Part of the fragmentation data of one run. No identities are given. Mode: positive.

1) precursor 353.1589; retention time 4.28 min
89.0584 9
95.9939 15
117.0695 13
121.1008 9
171.1054 11
177.1256 9
205.9725 10
235.1359 16
238.0715 9
293.1323 12
295.1420 10
333.1370 9
334.1396 9
353.1610 100

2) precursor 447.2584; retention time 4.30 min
166.0909 15
170.0897 14
173.0829 13
183.1518 16
191.1111 10
213.1675 16
250.1627 14
251.1810 15
295.2342 11
380.8582 12
430.3325 31
431.3321 13
445.2638 16
447.2606 100

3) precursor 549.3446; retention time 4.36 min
87.0444 10
89.0627 9
225.1364 10
241.1697 13
271.1453 14
299.1732 37
300.1837 46
301.1872 16
359.0874 8
402.2054 9
424.2636 14
547.3194 19
547.3576 15
549.3448 100

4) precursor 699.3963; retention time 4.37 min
210.1119 12
235.1131 6
264.1272 11
280.1199 9
282.1327 20
283.1406 5
301.1521 6
348.2019 6
379.2237 19
389.2072 11
407.2179 100
408.2195 31
510.9685 5
595.3547 7

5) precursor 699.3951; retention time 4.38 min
133.0856 5
174.0894 7
192.1034 8
210.1141 8
264.1262 6
280.1227 4
282.1320 16
286.1768 4
347.1948 9
379.2222 9
380.2304 4
407.2190 100
408.2214 20
595.3574 5

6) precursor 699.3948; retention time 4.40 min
166.0884 8
174.0944 10
177.0880 8
192.1011 13
210.1127 14
220.1027 7
280.1158 8
282.1335 29
283.1332 8
347.1980 10
379.2219 13
407.2176 100
408.2240 22
697.3972 7

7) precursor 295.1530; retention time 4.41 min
91.0540 3
120.0824 4
124.1236 4
153.1301 3
154.0644 3
154.1316 7
165.0929 3
168.1017 3
216.1949 4
220.0846 3
235.1293 12
271.2225 4
278.2195 5
295.1517 100

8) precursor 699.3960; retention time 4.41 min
174.0907 8
192.1041 14
210.1131 5
222.1111 5
254.1418 9
264.1258 14
282.1327 28
345.1853 5
347.1916 8
379.1184 6
379.2233 13
407.2195 100
408.2216 28
657.3807 5

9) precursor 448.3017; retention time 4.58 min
133.0664 15
175.0767 12
199.1508 31
215.1795 14
223.1533 18
279.2122 13
309.2624 30
365.1413 12
373.2755 17
403.1385 16
430.3316 16
445.3363 13
446.2903 15
448.3078 100

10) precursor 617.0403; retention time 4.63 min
245.9375 97
247.9328 58
267.9417 43
287.9456 46
289.9439 54
331.9539 47
349.9641 41
393.9702 79
413.9783 58
455.9899 48
475.9934 79
477.9906 54
540.0054 100
558.0203 59

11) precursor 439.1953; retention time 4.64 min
84.0811 9
121.0662 9
177.1339 8
178.1331 9
199.1090 8
221.0908 9
240.0234 8
243.1100 8
329.1030 11
379.1759 9
391.0940 8
420.2381 10
437.2448 16
439.1949 100

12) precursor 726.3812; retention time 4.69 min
205.0335 12
276.1937 10
290.1390 10
343.1704 17
372.2400 10
416.2051 23
476.2260 12
541.2824 14
542.2834 18
609.9310 10
647.4315 9
708.3813 13
724.3964 10
726.3862 100

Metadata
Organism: Homo sapiens
Acquired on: maXis impact HD
Preparation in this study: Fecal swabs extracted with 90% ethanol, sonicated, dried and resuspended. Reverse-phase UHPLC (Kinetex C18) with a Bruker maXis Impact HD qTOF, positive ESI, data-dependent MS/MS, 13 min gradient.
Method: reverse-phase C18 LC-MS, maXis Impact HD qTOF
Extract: 90% ethanol-water
Material: stool (fecal swab)
Dataset: American Gut Phase 1 - Metabolomics
